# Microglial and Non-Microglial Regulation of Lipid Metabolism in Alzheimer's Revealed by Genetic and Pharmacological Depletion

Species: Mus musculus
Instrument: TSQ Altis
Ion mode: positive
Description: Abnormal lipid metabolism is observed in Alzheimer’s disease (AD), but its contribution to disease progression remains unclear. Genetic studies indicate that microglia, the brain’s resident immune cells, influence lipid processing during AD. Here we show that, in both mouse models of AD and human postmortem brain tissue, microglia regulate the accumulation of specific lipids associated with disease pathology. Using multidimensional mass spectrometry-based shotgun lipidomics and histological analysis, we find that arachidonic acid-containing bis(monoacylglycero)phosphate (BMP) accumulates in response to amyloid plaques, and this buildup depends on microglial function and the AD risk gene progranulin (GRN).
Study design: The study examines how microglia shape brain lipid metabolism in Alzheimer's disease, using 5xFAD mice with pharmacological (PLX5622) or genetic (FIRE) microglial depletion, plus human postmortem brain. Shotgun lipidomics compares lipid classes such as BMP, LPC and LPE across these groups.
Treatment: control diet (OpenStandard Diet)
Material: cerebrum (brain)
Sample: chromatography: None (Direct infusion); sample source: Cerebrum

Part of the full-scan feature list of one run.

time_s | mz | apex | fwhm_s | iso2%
54 | 665.6 | 1.9e5 | 250 | -
54 | 873.0 | 1.6e5 | 25 | -
54 | 991.7 | 1.5e5 | 248 | -
54 | 729.0 | 1.5e5 | 253 | -
54 | 990.6 | 1.4e5 | 26 | -
54 | 909.5 | 1.4e5 | 254 | -
54 | 939.0 | 1.3e5 | 252 | -
55 | 652.4 | 4.4e5 | 8 | -
55 | 733.7 | 3.1e5 | 4 | -
55 | 969.7 | 2.6e5 | 264 | -
55 | 729.4 | 2.6e5 | 258 | -
55 | 645.7 | 2.4e5 | 6 | -
55 | 676.0 | 2.2e5 | 252 | -
55 | 676.8 | 1.9e5 | 11 | -
55 | 845.2 | 1.8e5 | 255 | -
55 | 971.1 | 1.8e5 | 249 | -
55 | 873.9 | 1.8e5 | 14 | -
55 | 965.6 | 1.8e5 | 263 | -
55 | 967.9 | 1.7e5 | 15 | -
55 | 552.6 | 1.5e5 | 9 | -
55 | 925.1 | 1.5e5 | 253 | -
55 | 894.2 | 1.5e5 | 252 | -
55 | 921.2 | 1.5e5 | 252 | -
55 | 991.0 | 1.4e5 | 260 | -
55 | 908.1 | 1.3e5 | 249 | -
56 | 744.6 | 6.3e5 | 5 | -
56 | 669.5 | 6.1e5 | 286 | -
56 | 763.7 | 3.4e5 | 8 | -
56 | 708.6 | 3.1e5 | 273 | -
56 | 688.7 | 2.6e5 | 8 | -
56 | 916.8 | 2.6e5 | 19 | -
56 | 643.2 | 2.4e5 | 255 | -
56 | 883.8 | 2.3e5 | 248 | -
56 | 513.3 | 2.3e5 | 8 | -
56 | 843.8 | 2.3e5 | 256 | -
56 | 624.9 | 2.3e5 | 247 | -
56 | 559.6 | 2.3e5 | 32 | -
56 | 930.6 | 2.0e5 | 29 | -
56 | 678.2 | 1.9e5 | 248 | -
56 | 992.3 | 1.6e5 | 252 | -
56 | 905.8 | 1.5e5 | 247 | -
56 | 982.0 | 1.5e5 | 254 | -
56 | 941.3 | 1.4e5 | 246 | -
56 | 933.2 | 1.3e5 | 251 | -
57 | 715.5 | 9.7e5 | 6 | -
57 | 715.9 | 6.0e5 | 9 | -
57 | 674.3 | 4.7e5 | 289 | -
57 | 687.6 | 3.5e5 | 258 | -
57 | 746.0 | 2.3e5 | 15 | -
57 | 637.3 | 2.3e5 | 247 | -
57 | 745.0 | 2.3e5 | 252 | -
57 | 860.6 | 2.0e5 | 253 | -
57 | 869.7 | 2.0e5 | 247 | -
57 | 900.1 | 2.0e5 | 253 | -
57 | 973.3 | 2.0e5 | 246 | -
57 | 668.2 | 1.9e5 | 266 | -
57 | 882.5 | 1.8e5 | 16 | -
57 | 939.8 | 1.7e5 | 253 | -
57 | 646.3 | 1.6e5 | 257 | -
57 | 863.8 | 1.5e5 | 283 | -
57 | 578.2 | 1.3e5 | 7 | -
57 | 989.3 | 1.3e5 | 247 | -
58 | 617.7 | 2.8e5 | 248 | -
58 | 828.1 | 2.7e5 | 245 | -
58 | 646.6 | 2.4e5 | 252 | -
58 | 713.8 | 2.3e5 | 254 | -
58 | 649.1 | 2.2e5 | 248 | -
58 | 903.6 | 2.0e5 | 273 | -
58 | 667.8 | 1.7e5 | 254 | -
58 | 878.6 | 1.7e5 | 246 | -
58 | 864.2 | 1.6e5 | 251 | -
58 | 986.8 | 1.6e5 | 256 | -
58 | 636.5 | 1.6e5 | 254 | -
58 | 642.6 | 1.5e5 | 246 | -
58 | 966.9 | 1.5e5 | 13 | -
58 | 607.9 | 1.5e5 | 249 | -
58 | 641.8 | 1.4e5 | 260 | -
58 | 980.3 | 1.4e5 | 253 | -
58 | 918.4 | 1.4e5 | 244 | -
59 | 850.8 | 3.7e5 | 249 | -
59 | 717.3 | 3.6e5 | 252 | -
59 | 819.7 | 3.5e5 | 250 | -
59 | 601.1 | 3.0e5 | 246 | -
59 | 653.2 | 2.8e5 | 246 | -
59 | 724.9 | 2.8e5 | 252 | -
59 | 604.8 | 2.7e5 | 244 | -
59 | 826.6 | 2.3e5 | 249 | -
59 | 873.5 | 2.1e5 | 244 | -
59 | 520.3 | 2.1e5 | 20 | -
59 | 825.4 | 2.1e5 | 248 | -
59 | 898.1 | 2.0e5 | 261 | -
59 | 610.8 | 2.0e5 | 251 | -
59 | 936.3 | 1.8e5 | 246 | -
59 | 644.6 | 1.8e5 | 245 | -
59 | 887.6 | 1.7e5 | 248 | -
59 | 699.9 | 1.7e5 | 251 | -
59 | 901.8 | 1.7e5 | 248 | -
59 | 749.7 | 1.7e5 | 252 | -
59 | 997.3 | 1.5e5 | 253 | -
59 | 894.8 | 1.4e5 | 253 | -
